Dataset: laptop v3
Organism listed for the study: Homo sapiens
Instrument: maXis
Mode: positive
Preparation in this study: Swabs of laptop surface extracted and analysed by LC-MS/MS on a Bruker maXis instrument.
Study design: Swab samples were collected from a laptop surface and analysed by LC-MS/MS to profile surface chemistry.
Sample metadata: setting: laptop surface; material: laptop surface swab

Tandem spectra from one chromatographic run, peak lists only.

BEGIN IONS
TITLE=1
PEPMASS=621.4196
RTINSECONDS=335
119.0879 4
135.1224 5
159.1139 5
184.0744 3
193.0506 4
227.1415 4
431.2923 4
618.4015 4
619.3661 9
621.4189 100
END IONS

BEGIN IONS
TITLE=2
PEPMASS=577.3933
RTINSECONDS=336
203.0333 3
267.1551 4
268.1704 5
275.1312 4
375.2075 4
388.2235 4
391.2399 4
561.3354 4
575.3420 7
577.3942 100
END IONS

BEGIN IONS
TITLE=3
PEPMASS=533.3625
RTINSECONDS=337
91.0538 2
226.1057 2
261.1082 3
276.2043 2
363.1833 2
513.3460 2
515.3812 2
530.8264 2
531.3653 27
533.3674 100
END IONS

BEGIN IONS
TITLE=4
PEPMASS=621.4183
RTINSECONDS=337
109.0969 14
261.1458 16
293.2055 14
351.1418 15
393.2705 14
481.2430 17
618.4151 14
619.3626 41
619.4266 17
621.4222 100
END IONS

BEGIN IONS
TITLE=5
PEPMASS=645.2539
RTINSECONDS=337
93.0705 19
97.1015 19
161.0957 25
189.0870 21
226.1296 20
361.2356 21
642.3765 22
643.3894 23
643.4044 27
645.2540 100
END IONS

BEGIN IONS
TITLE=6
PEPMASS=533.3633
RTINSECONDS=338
108.0865 7
133.0994 11
145.0947 7
245.1981 6
317.2048 8
321.1908 6
328.7615 7
337.1885 10
415.2802 9
531.3627 100
END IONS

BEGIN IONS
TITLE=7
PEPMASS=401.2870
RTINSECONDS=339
117.0713 5
133.1099 5
153.0226 6
180.1538 5
261.2092 5
272.0568 6
283.2606 17
284.2649 12
284.3093 6
401.2868 100
END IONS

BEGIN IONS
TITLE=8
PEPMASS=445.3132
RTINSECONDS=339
95.0527 7
105.0462 6
147.1302 6
165.0932 10
200.0993 6
209.0869 6
239.2187 7
243.1064 9
443.3475 7
445.3130 100
END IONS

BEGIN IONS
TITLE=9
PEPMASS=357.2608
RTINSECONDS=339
105.0319 8
121.0976 7
163.0733 7
163.1164 6
206.1270 7
228.0466 6
230.1233 9
241.1416 7
271.0475 7
357.2628 100
END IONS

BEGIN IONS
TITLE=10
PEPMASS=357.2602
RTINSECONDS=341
105.0296 22
106.0366 13
108.9974 13
151.0043 14
153.0934 14
182.1212 15
183.1387 14
324.1822 14
355.2874 14
357.2605 100
END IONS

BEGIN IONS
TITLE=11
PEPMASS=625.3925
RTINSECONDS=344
157.1010 19
239.1014 18
263.1415 22
357.1509 18
366.1411 26
612.3484 21
623.3400 29
623.3582 23
623.4064 27
625.3919 100
END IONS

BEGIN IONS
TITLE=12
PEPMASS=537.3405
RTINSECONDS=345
107.0830 11
123.0413 10
171.1008 10
193.1257 11
265.1391 9
534.3903 10
534.8353 9
535.3338 9
535.3912 8
537.3394 100
END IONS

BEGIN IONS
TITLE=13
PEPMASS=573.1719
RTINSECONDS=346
105.0331 11
133.1023 6
147.1173 8
149.0991 6
193.1347 6
233.0768 12
381.0969 11
559.3030 7
571.4020 10
573.1726 100
END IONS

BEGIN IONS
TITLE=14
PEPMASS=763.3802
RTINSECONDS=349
146.9819 12
203.0462 5
221.0555 8
321.1451 28
322.1477 3
365.1363 9
421.2348 100
422.2376 20
423.2400 5
END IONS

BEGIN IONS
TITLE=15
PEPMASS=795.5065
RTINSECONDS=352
121.0994 8
183.1216 5
313.2751 7
365.1344 20
455.2721 6
456.2924 6
595.3271 7
793.4567 6
793.5217 7
795.5080 100
END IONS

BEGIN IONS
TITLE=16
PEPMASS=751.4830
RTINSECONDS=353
147.1153 3
179.1150 5
184.0705 4
283.0170 4
365.1357 7
625.3177 3
748.4304 4
749.4482 4
749.4935 7
751.4810 100
END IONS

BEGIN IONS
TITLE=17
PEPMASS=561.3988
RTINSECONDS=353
160.1239 3
184.1261 3
191.1083 4
345.2037 3
377.2378 3
403.2405 5
448.2664 4
559.3339 7
559.3549 4
561.3968 100
END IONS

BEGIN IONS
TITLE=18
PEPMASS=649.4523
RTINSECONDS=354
184.0748 11
209.1323 7
307.1516 10
309.1629 7
335.1925 8
365.1376 62
366.1392 28
646.4080 6
647.4315 10
649.4487 100
END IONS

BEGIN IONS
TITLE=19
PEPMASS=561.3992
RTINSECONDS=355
105.0690 6
173.1392 6
187.1442 5
193.1125 8
345.2054 9
363.2065 5
365.1414 9
401.2285 5
559.3460 9
561.3981 100
END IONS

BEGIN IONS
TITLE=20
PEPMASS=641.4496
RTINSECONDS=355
123.0842 11
227.2018 100
228.2053 16
297.1819 13
343.2265 12
349.1954 11
365.1335 70
366.1358 34
497.3143 14
639.4063 33
END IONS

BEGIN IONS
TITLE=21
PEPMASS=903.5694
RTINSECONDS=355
339.1788 6
365.1334 7
463.2930 7
507.3463 7
517.3264 9
563.3157 6
817.4510 8
901.5043 14
901.5583 7
903.5657 100
END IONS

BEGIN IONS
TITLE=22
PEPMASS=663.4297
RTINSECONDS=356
163.1113 9
171.1029 10
205.1243 10
227.1269 10
245.1363 9
313.2717 10
365.1348 22
366.1431 8
661.4396 8
663.4286 100
END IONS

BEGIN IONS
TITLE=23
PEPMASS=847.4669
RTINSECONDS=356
347.0939 18
429.1704 14
443.1960 18
591.2281 36
592.2355 14
659.3621 20
660.3752 23
685.4162 15
686.4282 23
847.4654 100
END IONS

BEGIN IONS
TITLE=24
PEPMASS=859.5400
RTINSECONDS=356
141.0517 8
199.0980 6
227.1289 6
315.1779 6
419.2281 8
507.2713 6
546.3576 6
773.4344 10
857.5036 7
859.5380 100
END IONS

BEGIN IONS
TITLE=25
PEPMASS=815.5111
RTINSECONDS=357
191.1062 4
214.1113 3
287.1458 3
403.2927 4
463.2444 3
531.2690 3
567.3041 3
729.4008 5
730.4063 3
815.5093 100
END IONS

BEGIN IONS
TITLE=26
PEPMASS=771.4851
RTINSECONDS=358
107.0860 1
161.1365 2
243.1175 2
257.1360 2
262.1061 2
403.2944 2
463.2549 2
685.3679 5
686.3751 2
771.4857 100
END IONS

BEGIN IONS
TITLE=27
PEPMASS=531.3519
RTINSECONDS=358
171.1033 4
201.1525 2
331.1678 3
375.2047 3
415.2884 5
445.2875 3
457.3035 2
473.3218 2
529.3477 12
531.3521 100
END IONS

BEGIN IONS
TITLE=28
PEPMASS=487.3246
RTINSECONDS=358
107.0867 3
121.1012 2
142.9400 3
219.1334 2
311.2561 2
365.1497 3
407.2799 3
485.2882 2
485.3226 3
487.3252 100
END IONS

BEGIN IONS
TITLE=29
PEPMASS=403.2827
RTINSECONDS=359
107.0553 9
159.1012 9
175.1135 10
191.0377 9
191.1036 9
294.1280 9
338.2718 9
385.2854 14
401.2623 15
403.2829 100
END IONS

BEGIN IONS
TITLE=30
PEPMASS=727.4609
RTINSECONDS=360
199.0922 3
243.1195 5
315.1813 3
383.2055 6
641.3477 4
642.3516 3
724.4637 3
725.4240 3
725.4400 3
727.4578 100
END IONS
